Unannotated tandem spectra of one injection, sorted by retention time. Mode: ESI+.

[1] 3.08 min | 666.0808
ions = [(110.073, 216), (115.087, 244), (155.079, 212), (167.118, 387), (195.113, 350), (226.150, 378), (230.111, 375), (243.133, 494), (253.136, 255), (258.110, 266), (263.138, 708), (264.137, 237), (314.184, 212), (316.157, 237), (340.160, 212), (343.204, 239), (360.192, 999), (361.203, 403), (395.206, 207), (400.121, 234), (421.219, 325), (455.207, 232), (457.246, 587), (496.236, 205), (514.189, 214), (523.256, 253), (544.771, 403), (552.013, 385), (552.278, 218), (569.543, 232), (576.023, 348), (610.971, 216), (651.354, 284), (663.345, 387), (664.273, 262), (664.309, 305)]

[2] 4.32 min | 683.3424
ions = [(55.996, 120), (112.050, 120), (155.134, 130), (166.083, 401), (199.182, 191), (208.161, 130), (215.138, 268), (227.106, 124), (229.155, 235), (230.161, 231), (231.130, 122), (243.131, 130), (263.139, 999), (264.139, 209), (267.163, 157), (281.124, 139), (292.228, 118), (371.135, 130), (372.169, 133), (387.161, 329), (387.202, 124), (390.196, 150), (403.083, 128), (405.174, 165), (407.231, 220), (440.262, 146), (457.260, 191), (472.290, 135), (488.934, 120), (533.273, 120), (551.270, 146), (553.293, 133), (579.286, 126), (608.374, 124), (655.340, 152), (683.339, 200)]

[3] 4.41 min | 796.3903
ions = [(84.044, 184), (99.040, 168), (104.052, 139), (169.103, 139), (173.144, 144), (187.106, 150), (203.112, 146), (213.086, 543), (214.088, 305), (216.141, 144), (229.080, 146), (229.155, 999), (245.073, 144), (247.116, 207), (261.125, 153), (263.135, 141), (271.214, 159), (296.186, 144), (307.044, 184), (357.183, 141), (401.130, 164), (437.200, 444), (438.200, 191), (475.230, 155), (480.209, 141), (485.210, 157), (486.221, 141), (487.200, 148), (492.241, 171), (524.309, 144), (547.143, 150), (568.231, 222), (573.269, 184), (573.311, 150), (707.469, 144), (730.340, 148)]

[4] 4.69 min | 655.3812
ions = [(86.096, 210), (132.100, 474), (201.122, 430), (212.102, 427), (213.107, 213), (213.156, 208), (231.112, 202), (231.171, 410), (242.150, 285), (246.089, 544), (247.089, 208), (280.128, 210), (325.189, 591), (341.215, 334), (342.218, 236), (355.231, 276), (359.176, 791), (361.173, 223), (413.228, 198), (424.257, 211), (425.244, 372), (442.266, 999), (443.265, 259), (444.254, 206), (458.239, 368), (472.256, 483), (473.262, 251), (492.249, 245), (509.268, 323), (510.267, 198), (555.350, 217), (571.329, 667), (572.327, 400), (622.349, 332), (634.260, 251), (639.383, 200)]

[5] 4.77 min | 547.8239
ions = [(84.044, 97), (120.078, 92), (121.084, 90), (129.102, 106), (139.089, 92), (173.129, 290), (175.090, 98), (215.139, 164), (216.117, 98), (229.153, 999), (230.156, 253), (234.122, 146), (235.124, 112), (245.185, 141), (261.127, 110), (278.102, 100), (302.183, 92), (308.114, 92), (315.220, 98), (333.205, 97), (337.669, 109), (380.201, 104), (401.022, 97), (412.262, 107), (435.329, 103), (438.903, 98), (457.262, 107), (467.190, 100), (468.261, 100), (471.930, 93), (478.259, 95), (486.249, 133), (490.276, 98), (509.296, 101), (519.230, 106), (545.354, 106)]

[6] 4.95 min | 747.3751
ions = [(104.055, 265), (114.072, 164), (125.069, 199), (131.082, 273), (159.082, 334), (166.089, 241), (168.083, 196), (202.099, 172), (202.125, 183), (207.114, 223), (213.152, 188), (229.062, 278), (229.116, 167), (246.090, 999), (264.140, 162), (304.194, 162), (313.198, 175), (333.119, 355), (361.687, 185), (431.195, 170), (435.179, 207), (473.147, 167), (480.194, 175), (494.272, 180), (574.297, 188), (592.291, 175), (602.885, 175), (606.150, 178), (623.143, 167), (630.818, 193), (656.834, 175), (703.370, 344), (716.893, 326), (717.189, 217), (741.405, 207), (747.373, 437)]

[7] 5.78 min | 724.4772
ions = [(102.054, 115), (103.127, 122), (135.000, 156), (146.115, 147), (162.053, 140), (196.877, 133), (198.090, 113), (202.091, 124), (208.144, 129), (228.166, 131), (229.173, 131), (232.113, 115), (233.214, 127), (242.144, 140), (258.133, 124), (269.191, 133), (274.089, 124), (293.136, 131), (298.019, 118), (337.114, 115), (370.263, 120), (376.724, 129), (397.246, 118), (404.945, 133), (427.040, 124), (437.195, 999), (437.975, 154), (438.193, 721), (452.247, 124), (503.806, 172), (541.147, 129), (556.102, 115), (650.248, 151), (652.887, 118), (671.352, 122), (699.891, 133)]

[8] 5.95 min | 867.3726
ions = [(101.073, 124), (104.113, 177), (135.000, 150), (168.057, 122), (174.087, 134), (202.122, 147), (217.094, 120), (232.168, 145), (237.040, 127), (239.095, 198), (248.086, 152), (308.222, 134), (311.873, 120), (357.206, 122), (405.222, 127), (429.208, 134), (437.191, 265), (438.194, 147), (439.991, 131), (448.215, 145), (453.165, 999), (453.271, 120), (454.170, 237), (454.266, 157), (455.176, 212), (485.192, 170), (489.212, 161), (491.223, 136), (501.801, 150), (503.967, 134), (505.204, 124), (560.358, 120), (583.154, 120), (624.772, 131), (689.366, 136), (731.425, 136)]

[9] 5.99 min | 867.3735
ions = [(104.105, 78), (131.050, 72), (153.059, 75), (176.067, 73), (187.073, 68), (214.164, 82), (216.164, 81), (245.142, 72), (247.895, 95), (316.351, 71), (329.211, 67), (337.106, 68), (340.158, 67), (341.924, 73), (380.015, 69), (416.995, 67), (437.193, 205), (437.256, 84), (438.191, 137), (447.235, 85), (453.170, 999), (453.936, 76), (454.175, 260), (455.170, 191), (467.758, 71), (499.052, 72), (513.117, 69), (534.269, 78), (626.821, 71), (649.823, 76), (691.575, 75), (716.156, 80), (742.981, 73), (747.029, 88), (749.928, 69), (787.972, 71)]

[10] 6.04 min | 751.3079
ions = [(86.092, 63), (101.072, 138), (120.072, 77), (129.100, 59), (130.048, 57), (133.058, 72), (136.077, 90), (184.076, 70), (185.160, 62), (200.134, 61), (203.102, 60), (215.135, 57), (228.124, 54), (242.141, 60), (281.144, 62), (296.169, 64), (313.057, 58), (337.097, 94), (346.863, 60), (350.132, 54), (362.084, 62), (362.784, 63), (371.683, 59), (436.051, 67), (437.192, 999), (437.246, 67), (438.194, 102), (438.243, 70), (445.793, 60), (454.172, 68), (465.765, 66), (478.220, 57), (511.119, 126), (588.639, 70), (601.724, 58), (660.323, 61)]

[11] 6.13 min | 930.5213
ions = [(101.073, 77), (104.110, 76), (132.099, 76), (147.081, 50), (210.967, 71), (212.094, 64), (213.083, 60), (218.902, 55), (230.131, 54), (234.939, 61), (242.148, 56), (261.124, 108), (340.147, 56), (341.140, 128), (358.171, 999), (359.175, 389), (359.272, 53), (360.185, 115), (370.049, 54), (393.136, 49), (437.184, 51), (453.187, 55), (471.253, 165), (472.268, 112), (498.329, 60), (513.338, 54), (576.343, 54), (651.659, 55), (729.395, 55), (738.913, 50), (769.991, 52), (792.768, 59), (795.406, 57), (846.011, 51), (888.001, 50), (928.691, 51)]

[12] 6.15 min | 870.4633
ions = [(51.081, 113), (86.095, 260), (120.077, 93), (132.099, 96), (201.121, 85), (262.139, 88), (274.109, 85), (279.035, 88), (298.178, 99), (326.243, 128), (344.273, 155), (361.207, 123), (405.662, 87), (408.188, 87), (437.196, 171), (437.246, 87), (453.167, 999), (454.174, 213), (455.166, 110), (460.170, 105), (462.190, 91), (554.702, 94), (567.321, 116), (590.283, 160), (635.285, 96), (638.315, 146), (668.420, 94), (668.497, 102), (669.330, 96), (703.370, 142), (711.425, 94), (746.937, 88), (751.088, 88), (774.421, 90), (814.282, 94), (814.418, 94)]

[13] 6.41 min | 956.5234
ions = [(101.073, 52), (104.105, 50), (146.986, 45), (184.073, 80), (241.103, 48), (256.096, 41), (262.253, 54), (331.140, 41), (337.279, 51), (357.206, 47), (425.985, 44), (438.197, 56), (439.237, 43), (482.319, 43), (483.248, 203), (484.245, 98), (505.763, 59), (520.326, 42), (524.295, 55), (528.322, 39), (542.320, 999), (543.327, 344), (544.321, 99), (547.319, 43), (581.906, 43), (590.725, 48), (594.989, 50), (631.228, 39), (648.176, 46), (652.216, 50), (670.982, 41), (724.212, 45), (754.562, 46), (757.541, 39), (761.315, 39), (850.469, 59)]

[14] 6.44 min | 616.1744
ions = [(86.096, 189), (104.109, 289), (140.143, 189), (153.948, 119), (154.054, 133), (216.099, 140), (277.215, 116), (277.960, 102), (286.993, 116), (301.178, 100), (314.272, 105), (337.273, 151), (340.950, 154), (362.742, 161), (383.250, 116), (397.190, 109), (437.199, 133), (439.211, 109), (457.232, 107), (472.822, 149), (486.221, 100), (509.219, 116), (513.954, 114), (520.001, 112), (524.117, 116), (529.254, 109), (554.298, 109), (555.165, 133), (555.373, 128), (556.336, 130), (557.174, 193), (558.160, 324), (558.223, 109), (582.289, 102), (614.187, 270), (616.176, 999)]

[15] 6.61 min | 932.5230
ions = [(86.103, 26), (135.003, 26), (136.934, 20), (140.073, 28), (146.980, 22), (164.013, 27), (184.037, 20), (184.072, 22), (212.975, 26), (257.849, 22), (313.276, 23), (446.777, 22), (458.223, 26), (459.244, 209), (459.335, 28), (460.332, 23), (461.245, 26), (483.254, 22), (506.205, 23), (517.951, 22), (518.231, 21), (518.320, 999), (518.788, 32), (519.322, 224), (519.418, 21), (520.326, 115), (520.419, 28), (521.345, 24), (527.906, 23), (530.302, 21), (544.347, 24), (568.263, 23), (603.320, 24), (644.296, 35), (666.366, 24), (692.187, 21)]

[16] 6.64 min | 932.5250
ions = [(104.110, 72), (120.080, 41), (171.112, 45), (184.075, 127), (242.166, 70), (243.138, 40), (263.233, 44), (313.270, 40), (324.339, 51), (325.227, 42), (339.018, 50), (339.296, 68), (364.661, 54), (372.204, 57), (375.143, 53), (402.908, 55), (449.820, 49), (459.249, 178), (460.244, 71), (461.258, 49), (481.189, 49), (496.334, 41), (509.817, 51), (517.476, 51), (517.869, 43), (518.318, 999), (518.400, 43), (519.324, 281), (521.343, 59), (553.279, 51), (639.274, 48), (670.312, 53), (693.176, 48), (728.509, 42), (793.461, 55), (851.646, 45)]

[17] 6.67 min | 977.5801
ions = [(47.953, 61), (131.902, 54), (150.975, 54), (155.069, 54), (216.058, 74), (233.946, 60), (241.112, 60), (282.288, 105), (303.338, 70), (313.273, 252), (313.333, 84), (320.675, 60), (339.287, 201), (340.299, 60), (393.241, 117), (394.239, 55), (433.245, 60), (436.281, 193), (437.286, 88), (438.295, 58), (454.291, 999), (455.294, 322), (456.295, 61), (459.240, 54), (468.256, 60), (475.216, 59), (496.333, 149), (498.355, 61), (518.321, 74), (524.289, 95), (525.302, 56), (526.276, 108), (700.232, 62), (781.239, 55), (902.106, 62), (946.133, 58)]

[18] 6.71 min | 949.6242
ions = [(104.107, 162), (110.072, 41), (184.069, 49), (188.102, 56), (266.118, 51), (316.305, 39), (342.331, 38), (357.179, 39), (364.778, 58), (410.750, 46), (448.526, 69), (459.263, 51), (460.254, 44), (473.000, 53), (476.266, 47), (479.329, 47), (489.748, 39), (495.099, 58), (496.339, 999), (496.415, 87), (496.462, 56), (497.246, 48), (497.341, 453), (497.403, 57), (498.354, 112), (513.756, 42), (518.320, 252), (519.315, 60), (520.333, 51), (546.348, 39), (557.308, 41), (558.317, 50), (565.853, 42), (643.160, 39), (829.495, 48), (938.512, 37)]

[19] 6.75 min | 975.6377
ions = [(84.084, 22), (86.095, 20), (104.106, 59), (105.111, 23), (125.930, 17), (132.991, 20), (184.071, 26), (185.073, 18), (313.293, 17), (321.178, 17), (329.344, 18), (340.282, 17), (450.329, 21), (455.300, 17), (459.236, 43), (476.213, 19), (478.325, 80), (482.965, 16), (486.265, 24), (493.088, 16), (495.156, 18), (496.198, 22), (496.266, 17), (496.337, 999), (497.342, 400), (498.339, 48), (499.340, 19), (518.319, 142), (519.323, 38), (522.346, 50), (522.380, 28), (523.361, 17), (544.334, 21), (546.286, 23), (571.850, 16), (784.170, 17)]

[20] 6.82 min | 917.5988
ions = [(136.077, 25), (142.027, 29), (155.010, 30), (168.062, 24), (198.050, 37), (204.827, 22), (237.110, 29), (264.263, 27), (266.282, 27), (284.289, 53), (288.211, 26), (308.292, 38), (320.078, 24), (333.169, 25), (339.289, 329), (340.291, 116), (341.145, 23), (366.143, 22), (419.253, 24), (420.280, 35), (438.298, 353), (439.300, 84), (440.313, 38), (441.311, 22), (462.298, 160), (462.361, 23), (463.301, 59), (475.206, 22), (480.309, 999), (481.311, 267), (482.262, 30), (482.323, 39), (482.365, 32), (485.260, 33), (514.401, 22), (544.337, 72)]

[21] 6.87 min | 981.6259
ions = [(86.096, 24), (87.099, 27), (104.106, 132), (105.113, 22), (184.070, 23), (200.104, 23), (255.765, 26), (383.091, 27), (438.292, 27), (439.292, 29), (447.264, 27), (459.262, 23), (460.409, 24), (479.094, 24), (482.360, 48), (485.264, 94), (486.265, 49), (502.295, 25), (502.358, 26), (504.344, 131), (510.234, 25), (518.322, 23), (522.350, 142), (523.354, 33), (524.273, 23), (525.352, 23), (537.131, 22), (544.337, 999), (544.446, 36), (545.338, 320), (546.345, 59), (548.581, 23), (568.284, 22), (594.345, 23), (619.298, 23), (922.003, 26)]

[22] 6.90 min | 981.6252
ions = [(104.107, 210), (184.073, 31), (186.108, 30), (233.992, 34), (365.303, 37), (416.767, 43), (438.292, 50), (446.283, 30), (453.051, 32), (454.164, 33), (480.332, 54), (482.356, 71), (483.412, 30), (485.263, 169), (486.260, 57), (487.273, 31), (487.331, 35), (502.320, 81), (503.735, 30), (504.337, 92), (505.349, 36), (519.250, 35), (522.354, 153), (523.352, 133), (541.415, 30), (544.170, 34), (544.338, 999), (544.547, 32), (545.340, 426), (546.342, 106), (546.394, 30), (546.738, 29), (595.353, 37), (602.602, 34), (822.470, 36), (827.500, 29)]

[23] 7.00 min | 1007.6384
ions = [(86.094, 85), (104.106, 170), (138.146, 93), (244.287, 75), (383.242, 80), (447.226, 79), (465.937, 76), (473.244, 91), (481.333, 73), (482.357, 122), (485.268, 97), (486.290, 108), (487.230, 85), (488.223, 68), (508.271, 87), (508.402, 81), (522.353, 112), (523.370, 143), (530.349, 111), (532.351, 69), (533.388, 68), (544.338, 999), (544.399, 93), (545.340, 271), (547.344, 85), (555.259, 81), (560.297, 102), (572.381, 115), (608.247, 72), (609.753, 76), (631.578, 79), (709.247, 83), (810.592, 69), (843.838, 83), (848.696, 75), (993.565, 76)]

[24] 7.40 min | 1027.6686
ions = [(104.106, 101), (105.105, 52), (168.067, 67), (349.794, 46), (356.140, 76), (457.772, 46), (472.391, 58), (487.284, 205), (488.341, 52), (489.128, 68), (489.295, 54), (490.870, 52), (504.302, 52), (504.422, 66), (506.416, 55), (524.372, 120), (525.382, 112), (526.172, 59), (526.289, 52), (527.294, 54), (546.306, 55), (546.352, 999), (547.352, 271), (547.431, 47), (548.359, 170), (604.311, 67), (638.260, 76), (669.463, 50), (744.363, 69), (750.309, 47), (767.245, 47), (767.961, 48), (827.215, 66), (916.253, 76), (968.628, 53), (983.010, 65)]

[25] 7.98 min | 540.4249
ions = [(87.078, 89), (102.086, 87), (104.105, 87), (138.055, 78), (139.075, 80), (140.068, 120), (141.098, 81), (151.070, 96), (159.934, 100), (161.007, 102), (169.085, 296), (173.018, 112), (177.050, 95), (181.042, 81), (181.096, 89), (181.926, 87), (182.162, 90), (184.067, 87), (188.028, 90), (197.086, 238), (198.082, 118), (204.063, 80), (249.302, 120), (249.937, 80), (270.278, 999), (270.312, 161), (271.282, 214), (273.037, 89), (288.282, 157), (297.165, 87), (332.727, 81), (347.195, 78), (359.181, 96), (366.394, 80), (367.319, 87), (540.426, 485)]

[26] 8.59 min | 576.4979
ions = [(108.091, 171), (140.071, 142), (156.136, 104), (170.821, 102), (181.000, 131), (184.080, 144), (204.054, 104), (205.095, 144), (214.065, 104), (219.173, 469), (219.220, 124), (220.173, 131), (221.182, 131), (247.932, 93), (254.099, 122), (254.828, 115), (260.175, 93), (264.261, 115), (274.132, 89), (298.310, 999), (299.312, 226), (299.366, 124), (316.316, 195), (325.206, 138), (349.207, 113), (428.307, 140), (431.315, 127), (443.108, 109), (505.526, 100), (519.241, 120), (519.273, 111), (520.424, 93), (520.501, 100), (528.349, 87), (535.456, 124), (576.499, 793)]

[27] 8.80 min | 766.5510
ions = [(104.109, 58), (119.088, 46), (120.962, 46), (125.001, 47), (132.097, 48), (136.121, 56), (141.025, 71), (146.985, 52), (184.072, 999), (185.077, 127), (185.120, 47), (186.072, 62), (192.001, 69), (203.178, 59), (226.952, 50), (270.229, 50), (281.811, 48), (307.298, 47), (307.996, 47), (315.009, 50), (337.289, 57), (339.283, 63), (340.313, 57), (371.124, 56), (431.964, 56), (436.064, 50), (553.289, 52), (564.539, 53), (575.489, 51), (577.515, 83), (625.516, 119), (627.528, 63), (707.489, 75), (709.502, 52), (710.505, 74), (727.474, 60)]

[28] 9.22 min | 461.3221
ions = [(110.112, 76), (147.040, 47), (162.134, 92), (166.094, 90), (168.068, 96), (178.104, 66), (184.899, 106), (187.152, 119), (242.863, 92), (252.293, 119), (257.109, 70), (289.107, 79), (316.185, 54), (346.183, 46), (374.179, 54), (399.357, 46), (401.258, 104), (402.290, 44), (404.226, 90), (434.953, 98), (444.012, 98), (461.321, 999)]

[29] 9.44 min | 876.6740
ions = [(86.094, 97), (125.000, 109), (174.141, 82), (184.073, 999), (186.084, 127), (190.015, 107), (283.988, 92), (295.978, 91), (355.150, 110), (372.154, 86), (389.329, 86), (422.480, 84), (543.485, 87), (576.495, 96), (586.687, 96), (587.839, 105), (666.484, 226), (691.590, 117), (725.453, 115), (725.556, 231), (725.646, 91), (726.561, 124), (727.546, 148), (729.254, 91), (752.515, 125), (807.567, 86), (809.625, 94), (814.578, 143), (817.616, 84), (818.619, 104), (819.636, 102), (822.595, 99), (840.486, 87), (873.637, 109), (874.664, 181), (876.673, 236)]

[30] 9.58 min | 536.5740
ions = [(88.074, 118), (123.834, 120), (130.121, 72), (171.008, 91), (179.034, 85), (181.082, 122), (195.099, 106), (243.849, 70), (254.277, 106), (256.118, 141), (256.262, 127), (260.945, 112), (269.260, 122), (280.115, 112), (281.302, 112), (282.280, 93), (284.299, 135), (284.333, 106), (285.296, 141), (287.881, 108), (299.174, 74), (327.259, 103), (331.274, 125), (359.000, 125), (364.255, 116), (365.158, 103), (367.171, 103), (395.236, 184), (405.180, 82), (432.199, 103), (471.143, 74), (475.195, 82), (507.253, 87), (519.626, 133), (521.431, 95), (536.575, 999)]

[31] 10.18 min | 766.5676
ions = [(86.113, 195), (97.062, 198), (99.114, 204), (105.068, 178), (138.906, 195), (146.982, 386), (164.005, 298), (176.080, 211), (176.154, 182), (184.072, 999), (185.077, 302), (193.149, 185), (206.058, 178), (226.972, 182), (230.089, 221), (231.139, 208), (258.954, 172), (269.106, 172), (337.048, 185), (344.989, 214), (352.144, 185), (355.262, 175), (357.232, 282), (361.771, 175), (387.019, 201), (432.088, 204), (577.502, 195), (602.531, 263), (625.514, 383), (667.502, 175), (707.487, 208), (709.501, 428), (710.515, 224), (711.530, 211), (721.477, 256), (766.578, 217)]

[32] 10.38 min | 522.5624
ions = [(63.046, 135), (82.947, 106), (83.085, 90), (89.058, 225), (91.019, 119), (105.071, 81), (110.093, 96), (117.069, 154), (126.091, 89), (135.005, 131), (149.132, 92), (158.958, 103), (162.048, 106), (184.888, 90), (185.889, 119), (190.021, 80), (190.896, 78), (201.024, 89), (233.026, 103), (249.971, 99), (270.277, 205), (282.352, 80), (311.294, 94), (311.901, 127), (314.124, 122), (353.223, 115), (385.312, 80), (413.721, 97), (451.398, 120), (471.972, 124), (477.256, 80), (478.538, 80), (499.350, 112), (520.288, 90), (520.579, 165), (522.562, 999)]

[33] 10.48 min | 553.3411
ions = [(96.917, 75), (104.005, 84), (134.016, 84), (135.003, 107), (177.087, 100), (210.113, 75), (216.917, 97), (229.953, 71), (235.048, 81), (237.116, 95), (243.843, 77), (268.302, 94), (270.131, 87), (270.308, 74), (272.916, 107), (282.282, 78), (282.817, 81), (283.271, 72), (290.711, 81), (294.314, 81), (313.286, 72), (324.145, 90), (328.224, 95), (378.239, 72), (442.211, 139), (450.381, 72), (492.598, 78), (496.950, 72), (497.279, 999), (498.280, 376), (499.287, 77), (516.281, 95), (550.626, 194), (550.727, 160), (551.414, 75), (551.628, 176)]

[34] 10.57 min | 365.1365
ions = [(105.073, 666), (156.962, 539), (160.030, 919), (163.004, 856), (166.048, 936), (175.140, 666), (184.894, 936), (186.095, 571), (198.860, 619), (305.159, 396), (319.172, 714), (320.260, 444), (325.364, 745), (363.175, 999)]

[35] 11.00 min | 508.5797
ions = [(134.020, 40), (162.051, 38), (162.998, 36), (170.117, 39), (172.013, 40), (176.064, 43), (177.105, 34), (184.890, 63), (190.023, 34), (192.134, 34), (195.121, 53), (195.858, 36), (215.025, 35), (216.029, 40), (216.927, 34), (228.842, 37), (246.083, 45), (255.054, 41), (256.308, 74), (257.300, 38), (300.282, 43), (303.983, 42), (309.337, 43), (325.367, 43), (325.966, 48), (371.166, 36), (379.918, 45), (395.224, 37), (403.191, 42), (406.146, 36), (426.191, 39), (443.689, 45), (486.423, 40), (489.211, 41), (490.822, 35), (508.581, 999)]

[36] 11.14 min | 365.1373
ions = [(80.947, 833), (90.977, 999), (128.163, 541), (129.911, 319), (132.983, 652), (158.966, 791), (161.076, 749), (162.049, 347), (162.997, 583), (163.017, 874), (184.894, 708), (191.127, 777), (210.048, 638), (225.132, 638), (226.947, 805), (269.189, 472), (271.179, 500), (280.110, 736), (286.137, 833), (293.161, 597), (346.177, 500), (349.175, 416), (354.159, 888), (363.183, 500), (363.259, 375), (365.140, 902)]

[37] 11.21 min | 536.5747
ions = [(70.069, 39), (80.035, 40), (80.947, 36), (85.101, 39), (120.994, 39), (133.981, 30), (134.018, 32), (158.014, 34), (162.055, 28), (176.061, 29), (184.893, 44), (185.889, 30), (194.026, 35), (216.921, 30), (232.780, 29), (242.280, 29), (251.227, 36), (262.863, 30), (270.323, 31), (281.297, 55), (282.278, 105), (283.224, 29), (283.288, 31), (284.290, 91), (285.309, 34), (299.308, 54), (300.330, 29), (319.236, 32), (326.346, 43), (338.367, 34), (343.090, 29), (348.253, 29), (479.950, 29), (490.320, 36), (491.743, 32), (536.574, 999)]

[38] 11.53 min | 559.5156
ions = [(89.056, 85), (90.981, 136), (107.969, 89), (124.860, 104), (135.002, 107), (147.013, 113), (148.007, 96), (158.960, 141), (161.093, 100), (177.113, 79), (189.010, 79), (190.091, 98), (200.953, 136), (210.923, 85), (216.920, 102), (218.916, 83), (232.998, 102), (247.976, 79), (260.909, 104), (264.271, 104), (265.042, 102), (295.898, 145), (296.918, 109), (297.011, 166), (299.015, 115), (316.853, 104), (343.218, 96), (354.891, 98), (368.127, 102), (371.131, 98), (443.299, 100), (458.214, 117), (533.322, 92), (542.807, 81), (557.457, 96), (559.515, 999)]

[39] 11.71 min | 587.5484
ions = [(87.975, 39), (109.075, 37), (131.066, 37), (152.008, 47), (158.968, 75), (159.018, 41), (184.104, 55), (196.869, 34), (213.016, 32), (216.920, 105), (218.923, 49), (226.950, 98), (228.953, 44), (234.038, 35), (236.034, 36), (256.857, 38), (265.985, 37), (267.095, 52), (284.913, 34), (292.976, 40), (319.147, 40), (335.219, 42), (338.967, 37), (339.791, 49), (417.198, 37), (445.123, 32), (459.292, 47), (459.330, 42), (486.818, 32), (495.887, 35), (509.561, 37), (558.223, 35), (558.284, 32), (565.768, 33), (578.947, 37), (587.547, 999)]

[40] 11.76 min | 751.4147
ions = [(64.014, 112), (135.014, 104), (149.093, 122), (155.010, 104), (158.963, 214), (187.144, 106), (193.003, 100), (213.109, 108), (218.919, 96), (226.955, 114), (242.285, 106), (254.046, 108), (284.810, 98), (288.121, 110), (354.896, 104), (359.001, 114), (361.265, 114), (387.290, 124), (392.289, 98), (400.029, 102), (412.865, 108), (460.201, 100), (479.339, 104), (480.123, 110), (544.167, 116), (553.093, 112), (583.779, 114), (665.033, 110), (675.651, 112), (705.468, 110), (709.380, 999), (709.470, 108), (710.380, 287), (711.379, 476), (712.437, 220), (749.570, 126)]

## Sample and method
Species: Homo sapiens
Instrument: maXis
Method: C18 reversed-phase, positive ESI, maXis qTOF
Material: sputum
Title: Cross Sectional CF Sputum Samples
Repository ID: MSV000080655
